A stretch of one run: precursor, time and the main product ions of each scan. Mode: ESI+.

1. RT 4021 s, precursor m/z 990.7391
m/z 293.207; i 3 / m/z 311.248; i 3 / m/z 335.308; i 3 / m/z 361.200; i 2 / m/z 385.241; i 6 / m/z 645.474; i 100 / m/z 646.266; i 2 / m/z 647.491; i 6 / m/z 669.535; i 18 / m/z 671.483; i 17 / m/z 695.564; i 14 / m/z 955.664; i 3 / m/z 973.710; i 34

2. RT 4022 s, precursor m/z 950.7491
m/z 551.795; i 16 / m/z 605.581; i 22 / m/z 617.659; i 26 / m/z 618.709; i 46 / m/z 623.630; i 31 / m/z 649.478; i 49 / m/z 650.596; i 31 / m/z 666.575; i 30 / m/z 678.610; i 17 / m/z 693.491; i 34 / m/z 694.588; i 100 / m/z 891.848; i 18 / m/z 932.727; i 54 / m/z 933.819; i 28

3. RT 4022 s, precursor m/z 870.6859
m/z 183.992; i 72 / m/z 541.523; i 17 / m/z 542.428; i 14 / m/z 565.456; i 3 / m/z 566.512; i 3 / m/z 589.390; i 11 / m/z 590.441; i 12 / m/z 642.399; i 5 / m/z 669.474; i 12 / m/z 670.481; i 15 / m/z 685.583; i 5 / m/z 852.491; i 5 / m/z 853.688; i 5 / m/z 870.674; i 100

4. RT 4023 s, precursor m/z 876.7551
m/z 184.070; i 38 / m/z 531.537; i 39 / m/z 571.544; i 17 / m/z 575.634; i 19 / m/z 603.592; i 23 / m/z 611.619; i 18 / m/z 620.674; i 19 / m/z 621.587; i 26 / m/z 735.774; i 100 / m/z 817.601; i 27 / m/z 833.646; i 18 / m/z 844.722; i 82 / m/z 858.612; i 47 / m/z 859.702; i 65

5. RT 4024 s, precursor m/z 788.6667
m/z 184.002; i 12 / m/z 203.107; i 2 / m/z 269.150; i 6 / m/z 287.177; i 13 / m/z 467.386; i 100 / m/z 515.377; i 13 / m/z 521.449; i 8 / m/z 543.452; i 5 / m/z 571.455; i 7 / m/z 599.472; i 13 / m/z 753.614; i 2 / m/z 771.636; i 41

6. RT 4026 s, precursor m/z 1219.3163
m/z 299.286; i 18 / m/z 311.089; i 32 / m/z 312.086; i 100 / m/z 355.118; i 63 / m/z 356.955; i 47 / m/z 372.232; i 38 / m/z 385.121; i 44 / m/z 430.216; i 17 / m/z 431.091; i 39 / m/z 505.135; i 20 / m/z 755.478; i 34 / m/z 905.252; i 21 / m/z 1187.323; i 37 / m/z 1188.465; i 60

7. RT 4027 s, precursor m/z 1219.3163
m/z 250.998; i 49 / m/z 266.980; i 30 / m/z 311.037; i 100 / m/z 355.117; i 81 / m/z 356.054; i 36 / m/z 385.210; i 77 / m/z 429.064; i 91 / m/z 430.135; i 44 / m/z 445.086; i 38 / m/z 607.558; i 53 / m/z 608.307; i 28 / m/z 681.223; i 28 / m/z 904.391; i 43 / m/z 1187.230; i 49

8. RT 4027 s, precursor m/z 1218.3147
m/z 280.949; i 71 / m/z 311.019; i 93 / m/z 341.025; i 62 / m/z 355.078; i 100 / m/z 385.059; i 64 / m/z 429.039; i 98 / m/z 459.156; i 48 / m/z 503.026; i 60 / m/z 533.204; i 42 / m/z 607.171; i 70 / m/z 681.247; i 55 / m/z 755.202; i 53 / m/z 903.352; i 49 / m/z 1186.283; i 43

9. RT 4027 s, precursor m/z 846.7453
m/z 100.111; i 14 / m/z 124.999; i 3 / m/z 184.072; i 100 / m/z 185.075; i 20 / m/z 186.076; i 7 / m/z 303.264; i 2

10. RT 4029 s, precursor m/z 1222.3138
m/z 281.100; i 56 / m/z 312.051; i 55 / m/z 313.067; i 58 / m/z 341.209; i 55 / m/z 342.798; i 76 / m/z 359.060; i 100 / m/z 429.156; i 83 / m/z 430.131; i 94 / m/z 430.820; i 37 / m/z 504.168; i 58 / m/z 505.175; i 37 / m/z 596.422; i 45 / m/z 609.285; i 82 / m/z 1189.323; i 78

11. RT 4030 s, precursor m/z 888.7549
m/z 313.279; i 15 / m/z 543.489; i 59 / m/z 549.559; i 30 / m/z 551.547; i 55 / m/z 575.560; i 12 / m/z 577.627; i 21 / m/z 615.645; i 36 / m/z 623.613; i 58 / m/z 632.704; i 10 / m/z 829.633; i 30 / m/z 830.744; i 14 / m/z 853.851; i 20 / m/z 870.799; i 46 / m/z 871.736; i 100

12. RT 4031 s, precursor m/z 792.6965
m/z 492.438; i 16 / m/z 493.447; i 24 / m/z 494.429; i 43 / m/z 495.432; i 41 / m/z 519.420; i 14 / m/z 520.443; i 41 / m/z 521.468; i 45 / m/z 573.550; i 14 / m/z 574.523; i 47 / m/z 575.495; i 80 / m/z 602.587; i 13 / m/z 603.552; i 24 / m/z 757.603; i 12 / m/z 775.683; i 100

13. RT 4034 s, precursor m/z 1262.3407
m/z 609.179; i 7 / m/z 640.453; i 19 / m/z 656.041; i 7 / m/z 905.119; i 21 / m/z 1185.355; i 7 / m/z 1199.231; i 17 / m/z 1213.345; i 100 / m/z 1226.273; i 3

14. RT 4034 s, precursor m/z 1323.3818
m/z 149.042; i 5 / m/z 163.059; i 4 / m/z 205.820; i 3 / m/z 210.800; i 4 / m/z 223.062; i 15 / m/z 237.077; i 100 / m/z 238.077; i 16 / m/z 299.057; i 5 / m/z 311.094; i 6 / m/z 534.167; i 3 / m/z 571.936; i 4 / m/z 710.060; i 3 / m/z 1185.374; i 5 / m/z 1292.038; i 4

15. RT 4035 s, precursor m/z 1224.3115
m/z 280.988; i 68 / m/z 312.144; i 88 / m/z 313.232; i 79 / m/z 355.149; i 69 / m/z 373.120; i 62 / m/z 433.097; i 70 / m/z 683.205; i 87 / m/z 684.145; i 60 / m/z 757.274; i 93 / m/z 831.527; i 68 / m/z 835.444; i 75 / m/z 909.375; i 84 / m/z 970.227; i 63 / m/z 1118.211; i 100

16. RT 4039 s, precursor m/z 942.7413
m/z 311.235; i 4 / m/z 337.234; i 4 / m/z 595.449; i 32 / m/z 596.456; i 31 / m/z 597.470; i 34 / m/z 621.582; i 7 / m/z 622.504; i 4 / m/z 623.516; i 15 / m/z 645.474; i 19 / m/z 647.509; i 24 / m/z 649.512; i 41 / m/z 907.732; i 7 / m/z 925.710; i 100 / m/z 926.568; i 3

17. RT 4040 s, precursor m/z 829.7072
m/z 183.994; i 100 / m/z 549.525; i 2 / m/z 612.554; i 4 / m/z 688.682; i 4 / m/z 794.835; i 4 / m/z 811.715; i 26 / m/z 812.678; i 27

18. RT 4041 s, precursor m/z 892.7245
m/z 545.483; i 10 / m/z 546.494; i 24 / m/z 547.478; i 23 / m/z 571.477; i 7 / m/z 577.639; i 10 / m/z 593.622; i 8 / m/z 595.490; i 24 / m/z 596.503; i 7 / m/z 597.498; i 37 / m/z 599.594; i 8 / m/z 619.524; i 11 / m/z 647.529; i 7 / m/z 857.690; i 8 / m/z 875.729; i 100

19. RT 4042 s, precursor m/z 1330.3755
m/z 1059.229; i 2 / m/z 1279.307; i 2 / m/z 1281.175; i 100 / m/z 1281.861; i 3

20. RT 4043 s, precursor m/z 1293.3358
m/z 282.017; i 26 / m/z 311.059; i 100 / m/z 312.027; i 37 / m/z 355.119; i 67 / m/z 356.357; i 64 / m/z 429.186; i 28 / m/z 431.055; i 33 / m/z 459.231; i 43 / m/z 460.737; i 29 / m/z 610.754; i 37 / m/z 683.067; i 26 / m/z 828.976; i 30 / m/z 978.706; i 43 / m/z 1261.599; i 24

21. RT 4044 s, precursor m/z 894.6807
m/z 183.975; i 31 / m/z 567.531; i 7 / m/z 595.491; i 8 / m/z 596.496; i 13 / m/z 597.538; i 22 / m/z 598.554; i 14 / m/z 599.496; i 18 / m/z 600.641; i 9 / m/z 601.588; i 10 / m/z 617.491; i 6 / m/z 621.725; i 4 / m/z 667.602; i 7 / m/z 859.786; i 7 / m/z 877.726; i 100

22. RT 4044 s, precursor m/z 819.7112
m/z 124.999; i 3 / m/z 184.072; i 100 / m/z 185.075; i 17 / m/z 186.076; i 4 / m/z 520.441; i 3 / m/z 521.444; i 4 / m/z 522.447; i 3

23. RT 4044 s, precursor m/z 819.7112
m/z 183.997; i 40 / m/z 184.949; i 7 / m/z 519.406; i 7 / m/z 520.421; i 16 / m/z 521.431; i 25 / m/z 522.427; i 18 / m/z 563.488; i 8 / m/z 600.493; i 8 / m/z 601.513; i 19 / m/z 602.486; i 22 / m/z 619.528; i 9 / m/z 784.700; i 7 / m/z 801.680; i 15 / m/z 802.678; i 100

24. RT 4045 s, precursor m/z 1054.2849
m/z 149.043; i 72 / m/z 221.082; i 77 / m/z 225.041; i 61 / m/z 239.093; i 39 / m/z 281.048; i 48 / m/z 285.007; i 38 / m/z 299.059; i 78 / m/z 300.059; i 31 / m/z 341.014; i 23 / m/z 355.067; i 100 / m/z 356.067; i 44 / m/z 359.025; i 54 / m/z 360.024; i 34 / m/z 415.035; i 27

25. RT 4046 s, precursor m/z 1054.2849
m/z 149.044; i 62 / m/z 167.054; i 16 / m/z 221.082; i 69 / m/z 225.041; i 46 / m/z 239.093; i 46 / m/z 281.049; i 49 / m/z 285.007; i 39 / m/z 299.059; i 83 / m/z 341.015; i 27 / m/z 344.974; i 18 / m/z 355.067; i 100 / m/z 359.025; i 64 / m/z 415.033; i 30 / m/z 429.085; i 14

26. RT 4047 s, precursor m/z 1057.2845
m/z 149.044; i 100 / m/z 221.082; i 93 / m/z 225.041; i 71 / m/z 239.093; i 65 / m/z 281.049; i 51 / m/z 285.007; i 48 / m/z 299.059; i 90 / m/z 300.059; i 57 / m/z 301.056; i 36 / m/z 355.067; i 79 / m/z 356.067; i 70 / m/z 357.065; i 49 / m/z 359.025; i 58 / m/z 361.023; i 36

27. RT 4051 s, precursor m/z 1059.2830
m/z 281.029; i 44 / m/z 282.004; i 29 / m/z 283.015; i 41 / m/z 355.088; i 64 / m/z 356.010; i 72 / m/z 357.088; i 100 / m/z 357.993; i 53 / m/z 358.962; i 21 / m/z 429.074; i 22 / m/z 430.176; i 27 / m/z 431.063; i 47 / m/z 432.140; i 29 / m/z 505.122; i 37 / m/z 506.152; i 33

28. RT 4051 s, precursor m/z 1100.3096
m/z 281.065; i 72 / m/z 340.905; i 36 / m/z 355.140; i 42 / m/z 429.048; i 43 / m/z 430.204; i 22 / m/z 446.072; i 28 / m/z 489.194; i 20 / m/z 517.399; i 27 / m/z 699.720; i 23 / m/z 749.568; i 19 / m/z 829.294; i 18 / m/z 1051.383; i 100 / m/z 1066.330; i 26 / m/z 1082.212; i 35

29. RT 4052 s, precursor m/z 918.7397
m/z 571.488; i 22 / m/z 572.496; i 56 / m/z 573.482; i 50 / m/z 596.481; i 9 / m/z 597.489; i 18 / m/z 598.513; i 13 / m/z 599.513; i 14 / m/z 603.551; i 9 / m/z 621.532; i 10 / m/z 622.494; i 7 / m/z 623.543; i 18 / m/z 645.545; i 9 / m/z 647.589; i 11 / m/z 901.732; i 100

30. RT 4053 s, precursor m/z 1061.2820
m/z 149.043; i 71 / m/z 151.040; i 64 / m/z 184.073; i 49 / m/z 221.083; i 84 / m/z 223.078; i 59 / m/z 227.037; i 64 / m/z 281.050; i 51 / m/z 287.004; i 45 / m/z 299.060; i 49 / m/z 301.057; i 100 / m/z 357.063; i 76 / m/z 358.064; i 59 / m/z 361.023; i 61 / m/z 362.022; i 57

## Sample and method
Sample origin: Mus musculus
Study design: Lipidomics of mouse lungs during normal postnatal development, comparing post-natal day 7, day 14 and adult animals. Lipid fractions from a modified Folch extraction were analysed by LC-MS/MS.
Strain: C57BL/6J
Material: lung
Method: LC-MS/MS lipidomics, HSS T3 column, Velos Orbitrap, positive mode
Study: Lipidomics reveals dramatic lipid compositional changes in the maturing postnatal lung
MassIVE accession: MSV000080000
